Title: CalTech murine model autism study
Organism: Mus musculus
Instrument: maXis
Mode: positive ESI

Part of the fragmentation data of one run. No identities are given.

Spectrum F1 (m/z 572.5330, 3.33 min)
TALL, > 50 %:
526.5015
MEDIUM, 15–50 %:
130.9941; 244.1048; 250.9333; 356.9541; 382.2916; 442.9871; 443.8817; 478.8997; 526.9978; 569.2493
SHORT, ≤ 15 %:
79.0189; 149.0204; 167.0252; 212.9532; 375.0478; 397.9936; 403.2148; 410.9168; 434.9178; 452.4868; 527.7390

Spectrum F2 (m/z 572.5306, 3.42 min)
TALL, > 50 %:
526.5089
MEDIUM, 15–50 %:
149.0108; 485.2028; 512.5435; 526.9593; 555.0235
SHORT, ≤ 15 %:
85.0514; 163.1069; 195.0416; 311.9211; 319.9341; 342.8801; 350.2714; 377.8259; 384.0095; 438.4586; 443.1077; 482.7211; 499.0783; 526.4565; 528.4924; 537.0079

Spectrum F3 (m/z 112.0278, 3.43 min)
TALL, > 50 %:
88.0238; 112.0291
MEDIUM, 15–50 %:
79.0191; 84.0149; 93.0224; 97.0088; 97.0290; 106.0134; 109.0210
SHORT, ≤ 15 %:
86.0507; 88.0045; 88.1218; 99.0184; 100.0303; 103.9594

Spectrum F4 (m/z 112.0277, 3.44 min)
TALL, > 50 %:
112.0285
MEDIUM, 15–50 %:
79.0199; 80.0201; 88.0234; 97.0269; 100.0036; 100.0296; 109.0190
SHORT, ≤ 15 %:
88.0028; 93.0094; 99.0183; 106.0125; 107.0062

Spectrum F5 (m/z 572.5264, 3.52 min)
TALL, > 50 %:
526.5078
MEDIUM, 15–50 %:
149.0081; 419.4569; 527.0157
SHORT, ≤ 15 %:
100.9921; 130.9877; 149.0620; 207.0551; 245.0371; 309.8672; 375.4582; 382.8308; 384.9005; 406.9774; 444.8566; 446.9881; 451.9645; 459.1546; 471.1948; 497.0177; 543.4937; 546.7639

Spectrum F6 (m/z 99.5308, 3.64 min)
TALL, > 50 %:
77.9973; 87.0033; 96.0066
MEDIUM, 15–50 %:
88.0236; 90.9375; 97.0076

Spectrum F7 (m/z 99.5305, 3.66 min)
TALL, > 50 %:
87.0036; 96.0076
MEDIUM, 15–50 %:
98.0232

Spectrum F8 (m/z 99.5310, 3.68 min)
TALL, > 50 %:
87.0030; 96.0085
MEDIUM, 15–50 %:
86.0033; 90.9492; 95.0067; 97.0080; 97.0209

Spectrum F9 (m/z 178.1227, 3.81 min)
TALL, > 50 %:
178.1241
SHORT, ≤ 15 %:
114.9732; 137.0105; 148.9713; 158.9973; 160.0865; 167.0257

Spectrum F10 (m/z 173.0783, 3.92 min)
TALL, > 50 %:
173.0782
SHORT, ≤ 15 %:
131.9298; 149.9426; 150.0138; 150.9788; 151.0210; 165.0023

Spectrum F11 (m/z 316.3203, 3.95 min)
TALL, > 50 %:
316.3237
SHORT, ≤ 15 %:
83.0455; 115.9555; 145.0482; 149.0567; 163.0251; 177.1254; 188.9923; 205.0450; 214.9402; 218.9049; 224.0611; 258.2495; 259.9788; 264.1876; 270.9669; 280.9857; 298.3115; 304.0501; 306.9484; 309.8843; 314.1910

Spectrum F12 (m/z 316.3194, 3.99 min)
TALL, > 50 %:
316.3238
SHORT, ≤ 15 %:
82.0310; 83.0877; 97.0641; 123.1191; 149.1361; 171.9819; 197.8770; 201.0410; 207.0327; 224.9219; 226.9271; 229.0070; 255.1316; 267.9774; 272.0660; 275.9893; 298.3184; 299.2505; 300.0660; 314.2579; 314.6716

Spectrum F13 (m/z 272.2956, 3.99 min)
TALL, > 50 %:
272.2930
SHORT, ≤ 15 %:
149.0084; 167.0129; 168.9481; 168.9773; 177.0165; 198.9840; 208.0427; 211.1288; 212.0490; 212.1203; 226.9109; 227.0566; 227.1130; 235.0740; 235.2364; 240.9406; 249.0482; 254.2831; 255.2354

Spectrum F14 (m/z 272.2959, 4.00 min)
TALL, > 50 %:
272.2939
SHORT, ≤ 15 %:
85.1034; 145.0995; 168.9761; 186.8683; 192.9116; 194.9320; 202.1022; 208.0517; 210.9968; 211.2088; 233.0549; 241.0377; 253.1917; 254.2819

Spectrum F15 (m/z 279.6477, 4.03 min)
TALL, > 50 %:
184.0768; 240.0949
MEDIUM, 15–50 %:
83.0829; 86.0619; 95.1255; 104.1045; 123.1106; 128.0702; 128.1077; 142.1254; 146.9717; 147.1219; 149.0094; 153.0535; 154.9401; 163.1464; 202.9349; 216.9768; 219.2108; 224.1000; 240.0474; 257.1089

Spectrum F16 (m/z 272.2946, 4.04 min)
TALL, > 50 %:
272.2963
MEDIUM, 15–50 %:
208.0538
SHORT, ≤ 15 %:
131.0022; 149.0017; 167.0205; 172.9836; 185.0326; 186.9864; 192.8484; 195.0099; 197.9753; 206.9751; 240.0949; 249.0963; 253.2791

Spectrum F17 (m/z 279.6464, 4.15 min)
TALL, > 50 %:
104.1099; 184.0712; 216.9756; 228.9752
MEDIUM, 15–50 %:
81.0713; 86.0843; 119.0871; 135.9226; 139.0329; 154.9389; 158.0447; 159.0453; 167.0462; 172.9528; 184.9490; 198.9684; 210.9676; 217.9170; 221.2291; 240.0978; 268.9679; 271.1377

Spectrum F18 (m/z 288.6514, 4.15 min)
TALL, > 50 %:
256.0026
MEDIUM, 15–50 %:
86.0904; 90.9768; 93.0670; 140.0648; 151.0136; 152.9055; 165.0249; 184.0709; 212.0297; 212.9473; 214.9335; 216.9858; 227.2034; 233.9536; 240.0290; 240.0968; 240.9227; 241.0849; 265.0102; 282.1073; 283.9971

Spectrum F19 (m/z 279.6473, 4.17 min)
TALL, > 50 %:
184.0719
MEDIUM, 15–50 %:
86.0944; 104.1092; 112.9924; 118.9223; 123.1142; 125.0021; 148.1164; 162.9487; 180.9553; 181.0246; 190.9696; 211.9725; 224.1008; 240.1006; 257.1053; 271.1559
SHORT, ≤ 15 %:
159.0419; 167.0398; 178.0128; 231.9505; 251.1174

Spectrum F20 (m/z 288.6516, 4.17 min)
TALL, > 50 %:
214.9412; 240.1005
MEDIUM, 15–50 %:
104.1074; 124.9944; 136.9291; 158.0345; 164.9764; 167.0235; 175.0317; 188.9928; 198.9649; 223.0242; 227.1998; 237.8904; 237.9929; 241.0157; 252.9516; 255.9752; 256.0024; 276.0261; 280.1489; 287.1275

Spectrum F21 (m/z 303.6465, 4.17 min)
TALL, > 50 %:
184.0733
MEDIUM, 15–50 %:
86.0929; 104.1020; 104.1135; 124.9974; 148.0360; 180.9572; 190.9619; 216.9638; 237.0870; 240.0304; 240.1016
SHORT, ≤ 15 %:
154.9412; 158.0427; 162.9464; 181.0022; 200.0641; 210.9665; 241.0597; 265.1103; 279.0850; 295.1404

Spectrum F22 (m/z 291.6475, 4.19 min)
TALL, > 50 %:
184.0709; 198.9677
MEDIUM, 15–50 %:
104.1056; 109.0785; 118.9220; 118.9989; 133.9790; 153.0021; 167.0229; 167.0410; 177.0521; 209.0389; 216.9689; 218.0753; 228.0560; 228.9816; 234.9898; 240.1088; 253.1035; 277.2188; 283.1490
SHORT, ≤ 15 %:
199.1034

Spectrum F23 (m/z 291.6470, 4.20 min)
TALL, > 50 %:
104.1065; 149.0138; 184.0749; 198.9706; 248.9442
MEDIUM, 15–50 %:
105.1090; 112.9900; 125.0032; 136.9332; 167.0470; 172.9310; 178.0461; 181.0229; 187.0104; 210.9682; 216.9770; 220.9448; 228.9829; 240.0898; 257.9959; 263.0993; 273.0005

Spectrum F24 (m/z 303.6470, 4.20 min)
TALL, > 50 %:
124.9995; 184.0750; 185.0769
MEDIUM, 15–50 %:
91.0538; 102.9302; 104.1150; 149.0981; 172.9361; 180.9600; 181.0301; 209.0530; 210.9573; 216.9829; 224.9645; 240.0965; 244.0262; 245.0779; 246.9846; 247.1056; 254.9900; 256.9957; 302.0714

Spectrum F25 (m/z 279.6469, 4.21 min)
TALL, > 50 %:
79.0572; 109.1015; 118.9225; 128.1057; 184.0745; 192.9516; 198.1850; 201.0409; 222.9048; 234.9876; 240.1021; 243.1384; 250.1064
MEDIUM, 15–50 %:
104.1051; 105.9826; 114.0904; 114.9985; 140.0745; 159.0052; 165.1619; 236.9629; 251.0673

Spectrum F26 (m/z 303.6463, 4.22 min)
TALL, > 50 %:
184.0726; 198.9672
MEDIUM, 15–50 %:
87.0984; 95.0859; 104.1109; 105.0663; 112.9918; 131.0879; 133.1039; 159.9570; 163.0239; 180.9514; 199.1365; 216.9791; 219.0700; 228.9808; 231.0478; 235.0933; 240.9992; 247.0940; 265.1024; 296.1982

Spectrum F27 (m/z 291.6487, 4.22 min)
TALL, > 50 %:
86.0959; 104.1103; 145.1115; 175.1559; 181.0274; 184.0677; 184.9530; 198.9653; 215.0587
MEDIUM, 15–50 %:
118.9174; 124.9972; 133.8449; 154.9412; 162.9450; 210.9670; 216.9842; 220.9103; 228.2152; 239.0420; 240.1046; 253.9777; 266.9315

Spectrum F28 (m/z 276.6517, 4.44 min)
TALL, > 50 %:
83.0846; 104.1023; 107.0727; 136.9337; 139.0301; 149.0178; 159.0450; 176.0809; 180.9546; 192.9572; 192.9777; 216.9796; 228.9819; 237.9991; 248.1355; 254.9272; 254.9486; 254.9912; 261.2151
MEDIUM, 15–50 %:
184.0770; 258.2762; 259.1398

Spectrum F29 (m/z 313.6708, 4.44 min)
TALL, > 50 %:
184.0723; 277.1581; 313.6735
MEDIUM, 15–50 %:
104.1049; 112.9885; 149.0085; 162.9475; 240.1006; 273.0320; 278.1550
SHORT, ≤ 15 %:
115.0756; 135.0138; 135.9312; 167.0179; 231.1050; 234.9668; 235.0444; 246.9885; 263.1561; 267.8571; 276.8724; 286.1529

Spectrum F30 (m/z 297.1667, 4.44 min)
TALL, > 50 %:
256.0039; 274.0092
MEDIUM, 15–50 %:
139.1430; 154.9455; 163.1450; 187.1370; 188.9212; 199.0077; 214.9424; 237.9970; 239.2378; 240.0338; 240.1071; 252.9548; 258.0059; 270.7849; 271.2108; 277.1226; 279.2418; 284.1488; 286.1443; 294.1125

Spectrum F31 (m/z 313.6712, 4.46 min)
TALL, > 50 %:
313.6706
MEDIUM, 15–50 %:
184.0735; 198.9659; 277.1542
SHORT, ≤ 15 %:
118.9194; 163.0207; 170.9127; 181.9600; 196.9278; 199.9758; 216.9919; 228.9758; 234.8891; 235.9940; 247.1280; 268.1325; 272.9998; 286.1544; 287.1620; 294.1431; 296.0580; 296.1416

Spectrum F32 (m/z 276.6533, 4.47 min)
TALL, > 50 %:
131.0024; 184.0734; 198.9636; 275.0767
MEDIUM, 15–50 %:
85.0981; 104.1125; 109.0972; 139.0343; 170.9124; 173.1407; 180.9562; 195.0785; 208.9243; 212.9973; 214.9474; 231.9247; 239.9997; 240.0937; 252.9538; 268.1109; 274.2758; 275.1037

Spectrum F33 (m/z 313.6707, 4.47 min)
TALL, > 50 %:
313.6725
MEDIUM, 15–50 %:
265.7212; 277.1566; 286.1593
SHORT, ≤ 15 %:
104.1096; 140.0623; 140.9238; 148.0432; 163.9504; 167.0298; 167.0426; 178.0465; 184.0679; 198.9682; 199.9765; 212.9937; 228.9752; 235.0503; 244.0249; 260.9455; 296.2107; 311.1780

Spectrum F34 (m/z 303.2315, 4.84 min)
TALL, > 50 %:
303.2324
MEDIUM, 15–50 %:
149.1012; 282.1441; 285.1769
SHORT, ≤ 15 %:
81.0699; 117.0728; 119.0890; 121.0642; 145.1021; 161.1278; 169.0970; 170.9917; 173.1236; 184.0743; 199.0684; 202.0048; 205.1221; 211.0684; 233.1564; 237.1834; 256.0046; 258.0428

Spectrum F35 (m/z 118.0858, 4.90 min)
TALL, > 50 %:
118.0863
MEDIUM, 15–50 %:
116.9781
SHORT, ≤ 15 %:
117.0749; 117.1099

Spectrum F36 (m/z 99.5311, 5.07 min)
TALL, > 50 %:
96.0097
MEDIUM, 15–50 %:
82.0614; 87.0035; 97.0284
SHORT, ≤ 15 %:
90.9464

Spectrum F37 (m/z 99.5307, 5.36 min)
TALL, > 50 %:
96.0087
MEDIUM, 15–50 %:
86.9047; 87.0033

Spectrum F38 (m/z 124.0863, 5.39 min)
TALL, > 50 %:
124.0860
SHORT, ≤ 15 %:
99.9452

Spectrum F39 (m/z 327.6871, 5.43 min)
TALL, > 50 %:
291.1696; 327.6865
MEDIUM, 15–50 %:
131.0029; 184.0731; 254.9961; 291.6790; 299.6705
SHORT, ≤ 15 %:
172.8415; 180.9592; 189.0472; 190.9603; 228.9686; 228.9869; 239.0973; 251.0007; 260.9763; 280.1148; 282.0181; 291.7184; 301.6722; 302.0698; 325.3622

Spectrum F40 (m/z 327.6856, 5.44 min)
TALL, > 50 %:
327.6875
MEDIUM, 15–50 %:
291.1694; 299.6797
SHORT, ≤ 15 %:
124.9992; 148.0388; 152.0975; 162.9454; 167.0219; 169.0466; 184.0690; 194.0756; 225.7869; 228.9754; 246.9817; 253.9945; 277.0531; 281.7772; 290.9267; 299.7513; 300.1732; 306.9769; 318.6745

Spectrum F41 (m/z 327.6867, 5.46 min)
TALL, > 50 %:
327.6880
MEDIUM, 15–50 %:
184.0750; 300.1831
SHORT, ≤ 15 %:
86.0976; 104.1043; 118.9224; 174.9686; 198.9460; 212.0885; 213.9618; 224.1008; 246.0134; 256.0053; 265.1329; 282.1624; 291.1717; 296.9869; 307.6655; 308.6744; 311.0094; 318.6777; 323.2172

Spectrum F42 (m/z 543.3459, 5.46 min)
TALL, > 50 %:
487.2751
MEDIUM, 15–50 %:
104.1070; 146.9814; 341.3019; 543.3464
SHORT, ≤ 15 %:
86.0977; 125.0001; 184.0723; 341.0371; 363.1771; 488.2849; 506.2947; 507.5117; 513.8174

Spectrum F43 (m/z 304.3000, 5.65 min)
TALL, > 50 %:
304.3001
MEDIUM, 15–50 %:
291.1635
SHORT, ≤ 15 %:
115.0372; 154.9414; 167.0429; 184.0770; 207.0881; 210.9675; 228.9723; 239.1262; 242.2566; 243.2501; 244.0284; 266.9318; 276.9580; 280.0153; 282.9210; 296.0551; 298.9181; 300.1636; 302.3090

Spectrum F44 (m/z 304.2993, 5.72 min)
TALL, > 50 %:
304.2969
SHORT, ≤ 15 %:
80.0487; 80.9504; 131.0010; 140.9234; 149.0136; 158.0401; 162.1012; 166.9669; 186.9822; 208.8156; 224.9854; 228.9782; 251.9456; 256.2583; 264.2317; 264.9883; 291.1385; 296.3479

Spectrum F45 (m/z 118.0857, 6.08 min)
TALL, > 50 %:
118.0861
SHORT, ≤ 15 %:
107.0231

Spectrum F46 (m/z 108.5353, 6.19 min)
TALL, > 50 %:
98.5106
SHORT, ≤ 15 %:
98.2241; 98.5566; 106.5153

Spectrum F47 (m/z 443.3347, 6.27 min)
TALL, > 50 %:
443.3305
MEDIUM, 15–50 %:
300.2522
SHORT, ≤ 15 %:
131.0047; 166.9955; 194.9868; 228.0682; 244.0868; 256.8733; 268.0957; 276.8748; 290.9532; 294.8416; 305.1074; 306.9302; 315.0134; 326.0258; 348.9310; 381.2004; 382.8727; 397.2279; 421.2389; 424.3959

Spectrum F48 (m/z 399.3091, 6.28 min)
TALL, > 50 %:
399.3072
MEDIUM, 15–50 %:
160.9269
SHORT, ≤ 15 %:
136.9229; 143.0039; 184.0740; 190.8516; 197.8937; 202.9510; 241.9907; 265.9662; 268.9891; 277.8961; 282.1925; 291.9140; 315.1877; 360.9402; 383.9210; 390.2773; 397.2530; 397.2858

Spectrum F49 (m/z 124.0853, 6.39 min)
TALL, > 50 %:
124.0859
SHORT, ≤ 15 %:
83.0596; 84.0439; 84.9579; 98.0297; 100.0300; 110.0338; 115.9634

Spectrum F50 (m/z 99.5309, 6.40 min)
TALL, > 50 %:
87.0049
MEDIUM, 15–50 %:
90.9447; 96.0077; 97.0311; 98.0087

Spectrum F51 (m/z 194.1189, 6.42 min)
TALL, > 50 %:
135.0431
MEDIUM, 15–50 %:
84.9583; 112.1119; 149.0116; 152.0894; 152.9332; 153.9531; 175.0963; 177.0290
SHORT, ≤ 15 %:
133.0712; 177.0051; 182.0195; 188.9658

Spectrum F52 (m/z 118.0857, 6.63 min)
TALL, > 50 %:
118.0852
SHORT, ≤ 15 %:
96.5150

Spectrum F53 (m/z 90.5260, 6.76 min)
TALL, > 50 %:
88.0225
SHORT, ≤ 15 %:
79.0168

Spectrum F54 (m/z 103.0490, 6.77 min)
TALL, > 50 %:
88.0234; 97.0273
MEDIUM, 15–50 %:
79.0178
SHORT, ≤ 15 %:
84.9609; 87.9530; 88.0566; 89.0300

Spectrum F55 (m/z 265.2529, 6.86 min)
TALL, > 50 %:
265.2546
SHORT, ≤ 15 %:
82.9435; 83.0828; 95.0835; 110.1038; 111.0844; 111.1169; 121.0927; 125.0673; 135.1123; 136.0661; 136.1187; 219.0584; 221.1482; 247.2487; 248.2534

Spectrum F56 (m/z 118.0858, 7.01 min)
TALL, > 50 %:
118.0857
MEDIUM, 15–50 %:
117.0228
SHORT, ≤ 15 %:
118.0113; 118.1422

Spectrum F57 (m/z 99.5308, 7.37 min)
TALL, > 50 %:
96.0114; 97.0088
MEDIUM, 15–50 %:
87.0079; 88.0071; 97.9969

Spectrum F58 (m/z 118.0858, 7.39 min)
TALL, > 50 %:
118.0859

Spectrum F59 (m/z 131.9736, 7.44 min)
TALL, > 50 %:
97.0090; 98.0070; 106.0136
MEDIUM, 15–50 %:
101.0102; 116.0165

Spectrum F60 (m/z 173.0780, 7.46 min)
TALL, > 50 %:
173.0784
SHORT, ≤ 15 %:
130.0583; 149.9394; 154.9430
